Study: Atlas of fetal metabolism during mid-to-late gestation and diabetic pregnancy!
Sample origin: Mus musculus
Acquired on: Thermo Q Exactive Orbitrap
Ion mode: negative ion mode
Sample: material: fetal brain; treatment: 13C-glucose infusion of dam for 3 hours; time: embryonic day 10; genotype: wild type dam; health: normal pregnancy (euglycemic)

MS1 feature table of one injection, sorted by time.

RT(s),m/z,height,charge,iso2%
431,94.9892,3.2e4,-,-
431,226.0476,3.2e4,-,-
431,237.0608,2.9e4,-,-
431,168.0419,2.7e4,-,-
431,341.1493,2.5e4,-,-
431,116.9271,1.9e4,-,-
431,507.1488,1.8e4,-,-
431,152.9945,1.7e4,-,-
435,511.1595,6.3e4,-,-
435,310.0903,6.1e4,-,-
435,330.0758,5.5e4,-,-
435,249.0633,4.9e4,-,-
435,88.0477,4.7e4,-,-
435,249.1272,3.9e4,-,-
435,205.0706,3.7e4,-,-
435,361.0915,3.7e4,-,-
435,88.0607,3.5e4,-,-
435,130.0771,3.2e4,-,-
435,341.9786,3.1e4,-,-
435,440.0367,3.0e4,-,-
435,220.0026,2.7e4,-,-
435,386.1458,2.7e4,-,-
435,234.0514,2.5e4,-,-
435,158.1256,2.1e4,-,-
435,200.0022,1.9e4,-,-
435,146.0162,1.4e4,-,-
435,310.1291,1.4e4,-,-
438,182.9547,8.1e4,-,-
438,304.0700,6.1e4,-,-
438,404.1124,4.9e4,-,-
438,248.9809,4.7e4,-,-
438,886.2029,4.1e4,-,-
438,207.9888,4.1e4,-,-
438,761.1885,3.8e4,-,-
438,255.0763,3.6e4,-,-
438,197.9744,3.2e4,-,-
438,777.1148,2.8e4,-,-
438,126.0390,2.6e4,-,-
438,400.9490,2.5e4,-,-
438,334.0709,2.4e4,-,-
438,113.0594,2.1e4,-,-
438,220.1460,1.9e4,-,-
438,86.0233,1.7e4,-,-
438,206.0087,1.6e4,-,-
438,250.1441,1.6e4,-,-
438,221.9832,1.4e4,-,-
441,755.1344,1.4e5,-,-
441,880.1488,1.3e5,1,32
441,343.0808,1.2e5,-,-
441,250.0198,6.3e4,-,-
441,232.0818,5.1e4,-,-
441,636.1742,5.0e4,-,-
441,999.1088,4.9e4,-,-
441,270.0285,4.6e4,-,-
441,243.0267,4.5e4,-,-
441,167.9961,4.3e4,-,-
441,81.9514,3.7e4,-,-
441,131.0577,3.7e4,-,-
441,380.0906,3.3e4,-,-
441,130.0443,3.3e4,-,-
441,106.9793,3.2e4,-,-
441,337.0901,2.3e4,-,-
441,336.0975,2.2e4,-,-
441,163.9861,1.8e4,-,-
441,289.0014,1.6e4,-,-
444,182.8964,1.1e5,-,-
444,874.0940,1.0e5,1,41
444,124.0173,1.0e5,-,-
444,374.0358,8.3e4,-,-
444,123.9857,8.1e4,-,-
444,316.0336,8.1e4,-,-
444,190.0133,5.2e4,-,-
444,248.9178,5.0e4,-,-
444,88.0172,3.5e4,-,-
444,436.1119,3.2e4,-,-
444,209.0084,2.6e4,-,-
444,185.0443,2.3e4,-,-
444,123.9329,2.2e4,-,-
444,196.0604,2.1e4,-,-
444,157.0606,1.8e4,-,-
444,153.0179,1.5e4,-,-
448,124.0151,1.3e5,-,-
448,123.9955,1.3e5,-,-
448,646.0475,7.7e4,-,-
448,202.0712,5.9e4,-,-
448,249.0667,4.9e4,-,-
448,309.1087,3.2e4,-,-
448,164.9613,3.1e4,-,-
448,94.9546,3.0e4,-,-
448,184.9344,3.0e4,-,-
448,94.9692,2.6e4,-,-
448,896.0741,2.6e4,-,-
448,125.0341,2.3e4,-,-
448,129.9990,1.3e4,-,-
451,540.0525,1.7e5,1,-
451,787.1150,1.7e5,1,13
451,127.0499,1.6e5,1,-
451,182.9373,1.0e5,-,-
451,349.0651,1.0e5,1,-
451,300.0388,9.9e4,-,-
451,124.0266,8.1e4,-,-
451,351.0718,5.9e4,-,-
451,73.5679,5.6e4,-,-
451,170.0447,5.1e4,-,-
451,771.0617,4.9e4,-,-
451,365.1347,4.6e4,-,-
451,164.9942,3.7e4,-,-
451,652.1018,3.4e4,-,-
451,585.1233,2.8e4,-,-
451,110.0069,2.8e4,-,-
451,721.0985,2.8e4,-,-
451,790.1229,2.3e4,-,-
451,182.9781,2.0e4,-,-
451,185.0558,1.9e4,-,-
451,773.0572,1.8e4,-,-
451,362.1384,1.7e4,-,-
451,73.5668,1.7e4,-,-
454,521.0325,1.3e5,-,-
454,665.1104,1.3e5,1,60
454,320.0648,7.5e4,-,-
454,121.0394,7.3e4,-,-
454,175.0600,7.1e4,-,-
454,145.0798,6.7e4,-,-
454,912.1302,6.1e4,-,-
454,396.0176,5.9e4,-,-
454,145.1065,4.7e4,-,-
454,329.1234,4.4e4,-,-
454,396.0050,3.9e4,-,-
454,241.0111,3.4e4,-,-
454,411.9823,3.3e4,-,-
454,382.5494,3.0e4,-,-
454,766.1061,2.5e4,-,-
454,771.1199,2.5e4,-,-
454,131.0282,2.3e4,-,-
454,99.0437,1.9e4,-,-
454,149.0739,1.7e4,-,-
454,253.0561,1.6e4,-,-
457,113.0342,1.7e5,-,-
457,182.9909,1.1e5,-,-
457,292.0580,8.8e4,-,-
457,114.0184,8.8e4,-,-
457,191.0551,7.3e4,-,-
457,286.9774,6.3e4,-,-
457,255.0084,6.1e4,-,-
457,256.0603,5.9e4,-,-
457,417.9998,5.6e4,-,-
457,321.1295,5.6e4,-,-
457,319.0261,4.1e4,-,-
457,184.9871,3.8e4,-,-
457,257.1026,3.2e4,-,-
457,214.0709,2.8e4,-,-
457,479.9228,2.2e4,-,-
457,249.0543,2.1e4,-,-
457,460.1088,2.0e4,-,-
457,95.0236,1.7e4,-,-
460,221.0761,1.8e5,1,17
460,466.1222,1.2e5,-,-
460,569.1855,1.0e5,-,-
460,471.1038,8.4e4,-,-
460,556.1044,6.2e4,-,-
460,578.0875,6.1e4,-,-
460,278.0422,5.5e4,-,-
460,281.9772,5.2e4,-,-
460,167.0425,4.9e4,-,-
460,305.0110,3.7e4,-,-
460,165.0742,3.5e4,-,-
460,185.0267,3.2e4,-,-
460,276.1096,2.2e4,-,-
460,344.0839,1.7e4,-,-
460,242.1028,1.7e4,-,-
463,444.1711,1.3e5,1,-
463,453.0723,1.1e5,-,-
463,341.1080,1.1e5,-,-
463,182.9348,1.1e5,-,-
463,173.0443,9.3e4,-,-
463,144.0051,8.6e4,-,-
463,182.9554,8.5e4,-,-
463,313.0706,5.3e4,-,-
463,306.2163,4.9e4,-,-
463,286.0597,3.1e4,-,-
463,376.0045,2.7e4,-,-
463,182.9464,2.1e4,-,-
463,196.0276,1.9e4,-,-
463,198.9532,1.8e4,-,-
463,171.0288,1.7e4,-,-
463,85.0029,1.5e4,-,-
467,150.0576,1.7e5,-,-
467,328.0575,1.5e5,-,-
467,173.0079,1.4e5,-,-
467,271.0601,1.3e5,-,-
467,293.0419,1.3e5,-,-
467,320.0103,1.0e5,-,-
467,264.1084,1.0e5,-,-
467,130.0402,9.4e4,-,-
467,306.0138,7.1e4,-,-
467,614.1561,7.1e4,-,-
467,613.1586,6.4e4,-,-
467,302.0985,6.3e4,-,-
467,217.0821,4.4e4,-,-
467,305.9311,4.0e4,-,-
467,292.0798,3.8e4,-,-
467,324.0928,3.3e4,-,-
467,148.0306,3.3e4,-,-
467,295.0929,3.1e4,-,-
467,306.0612,3.0e4,-,-
467,201.0395,2.1e4,-,-
467,182.9801,1.6e4,-,-
470,103.9975,1.4e5,-,-
470,145.0493,1.4e5,-,-
470,130.9996,1.2e5,-,-
470,146.0229,1.1e5,-,-
470,119.0336,1.1e5,-,-
470,272.0884,6.8e4,-,-
470,193.0344,6.7e4,-,-
470,148.0435,4.4e4,-,-
470,162.0474,4.2e4,-,-
470,521.1308,4.2e4,-,-
470,163.0512,4.1e4,-,-
470,357.1329,4.1e4,-,-
470,180.0290,3.8e4,-,-
470,144.0654,3.6e4,-,-
470,202.0023,3.1e4,-,-
470,76.5191,2.3e4,-,-
470,137.0343,2.1e4,-,-
470,219.0502,1.6e4,-,-
473,168.0265,1.7e5,-,-
473,315.0802,1.2e5,-,-
473,96.9778,8.2e4,-,-
473,307.1139,7.5e4,-,-
473,146.0572,5.8e4,-,-
473,204.0503,5.3e4,-,-
473,294.1016,5.1e4,-,-
473,107.0440,4.9e4,-,-
473,292.0670,4.1e4,-,-
473,96.9569,3.9e4,-,-
473,190.0348,3.7e4,-,-
473,96.9643,3.6e4,-,-
473,637.1916,3.1e4,-,-
473,243.0616,3.0e4,-,-
473,305.9368,2.9e4,-,-
473,184.0005,2.4e4,-,-
473,155.0336,2.1e4,-,-
473,500.1523,1.9e4,-,-
473,72.0077,1.6e4,-,-
473,182.9986,1.6e4,-,-
476,293.0985,1.1e5,-,-
476,96.9580,1.1e5,-,-
476,244.0160,1.1e5,-,-
476,351.0929,9.9e4,1,-
476,146.0524,9.7e4,-,-
476,397.1137,9.3e4,-,-
476,146.0348,7.5e4,-,-
476,301.1145,5.9e4,-,-
476,295.1049,5.6e4,-,-
476,317.0868,4.8e4,-,-
476,316.0833,4.8e4,-,-
476,498.1462,4.4e4,-,-
476,152.0008,4.4e4,-,-
476,361.1010,3.8e4,-,-
476,149.0484,3.7e4,-,-
476,329.0298,3.0e4,-,-
476,819.2597,2.7e4,-,-
476,282.0281,2.5e4,-,-
476,182.0307,2.2e4,-,-
476,381.2021,2.0e4,-,-
476,287.1004,1.9e4,-,-
476,186.0246,1.9e4,-,-
476,318.0904,1.8e4,-,-
476,100.0390,1.5e4,-,-
476,540.1986,1.5e4,-,-
479,147.0417,1.7e5,-,-
479,135.0385,1.6e5,-,-
479,95.9604,1.5e5,-,-
479,659.2298,1.3e5,1,57
479,548.1897,1.2e5,-,-
479,96.9426,1.1e5,-,-
479,243.9559,1.1e5,-,-
479,695.2432,1.1e5,1,30
479,96.9931,1.1e5,-,-
479,258.0380,9.5e4,-,-
479,104.0613,8.1e4,-,-
479,476.1637,7.4e4,1,-
479,244.0688,6.8e4,-,-
479,842.2961,6.7e4,1,53
479,180.9509,6.3e4,-,-
479,148.0574,5.7e4,-,-
479,441.1033,4.8e4,-,-
479,449.1060,4.8e4,-,-
479,534.1588,4.2e4,-,-
479,244.0752,3.8e4,-,-
479,148.0564,3.6e4,-,-
479,170.0332,3.5e4,-,-
479,681.2112,3.3e4,-,-
479,296.1082,3.2e4,-,-
479,242.0791,3.2e4,-,-
479,337.1275,3.1e4,-,-
479,96.9553,2.7e4,-,-
479,244.0055,2.5e4,-,-
479,167.0337,2.4e4,-,-
479,148.0265,2.4e4,-,-
479,105.0646,2.2e4,-,-
479,461.1116,2.0e4,-,-
479,86.0233,2.0e4,-,-
479,88.9866,1.6e4,-,-
482,365.1238,1.6e5,-,-
482,228.0634,1.2e5,-,-
482,294.0506,1.2e5,-,-
482,173.9773,1.1e5,-,-
482,146.0686,1.0e5,1,19
482,174.0305,7.8e4,-,-
482,98.9724,7.1e4,-,-
482,245.0557,5.6e4,-,-
482,226.0478,5.6e4,-,-
482,512.1767,5.4e4,-,-
482,189.0395,3.6e4,-,-
482,169.0298,3.5e4,-,-
482,878.3085,3.4e4,-,-
482,478.1704,3.2e4,-,-
482,154.0260,2.6e4,-,-
482,282.2796,1.4e4,-,-
485,174.0472,1.2e5,-,-
485,132.0228,9.6e4,-,-
485,162.9566,5.3e4,-,-
485,174.0704,4.9e4,-,-
485,397.1286,4.9e4,-,-
485,673.2450,4.5e4,-,-
485,297.0820,3.6e4,-,-
485,490.1793,3.3e4,-,-
485,353.0997,2.7e4,-,-
485,118.9502,2.4e4,-,-
485,96.9828,2.4e4,-,-
485,283.1043,2.3e4,-,-
485,407.0884,2.1e4,-,-
485,247.0927,2.0e4,-,-
488,166.0280,1.3e5,-,-
488,183.0281,1.1e5,-,-
488,131.9875,8.5e4,-,-
488,178.0532,7.9e4,-,-
488,175.0367,7.5e4,-,-
488,526.1925,4.3e4,-,-
488,266.0407,4.2e4,-,-
488,89.0424,4.0e4,-,-
488,243.9603,3.7e4,-,-
488,645.2142,3.7e4,-,-
488,96.9437,3.7e4,-,-
488,283.0974,3.1e4,-,-
488,343.0904,2.9e4,-,-
488,131.0813,2.8e4,-,-
488,117.0090,2.3e4,-,-
488,182.1228,2.2e4,-,-
488,272.0536,2.0e4,-,-
488,171.0763,1.7e4,-,-
492,173.9802,1.1e5,-,-
492,142.0496,1.1e5,-,-
492,301.0646,9.5e4,-,-
492,334.1248,8.3e4,-,-
492,174.0660,7.7e4,-,-
492,116.0056,6.4e4,-,-
492,174.0500,4.9e4,-,-
492,174.0072,4.4e4,-,-
492,303.0712,4.1e4,-,-
492,349.1195,3.4e4,-,-
492,329.0962,3.3e4,-,-
492,213.0160,3.0e4,-,-
492,357.1056,2.7e4,-,-
492,462.1481,2.6e4,-,-
492,95.0037,2.6e4,-,-
492,174.0110,2.4e4,-,-
492,401.0146,2.4e4,-,-
492,90.0457,2.1e4,-,-
492,166.0650,1.6e4,-,-
495,132.0701,1.6e5,-,-
495,132.0125,1.3e5,-,-
495,181.0132,1.3e5,-,-
495,132.0247,1.2e5,-,-
495,182.0422,7.9e4,-,-
495,247.0387,6.7e4,-,-
495,133.0260,5.4e4,-,-
495,365.1087,4.4e4,-,-
495,168.9898,4.1e4,-,-
495,321.0867,3.5e4,-,-
495,302.0679,3.4e4,-,-
495,191.0081,3.2e4,-,-
495,278.0514,2.6e4,-,-
495,133.0163,2.6e4,-,-
495,134.0301,2.1e4,-,-
495,236.0767,2.1e4,-,-
495,160.0382,1.9e4,-,-
498,287.0491,1.5e5,-,-
498,154.0108,1.5e5,-,-
498,132.0238,1.1e5,-,-
498,132.0440,8.3e4,-,-
498,288.0524,7.7e4,-,-
498,305.9948,6.8e4,-,-
498,337.0775,6.7e4,-,-
498,289.0558,5.8e4,-,-
498,374.0848,4.1e4,-,-
498,155.0141,3.7e4,-,-
498,343.1172,3.7e4,-,-
498,306.0496,3.7e4,-,-
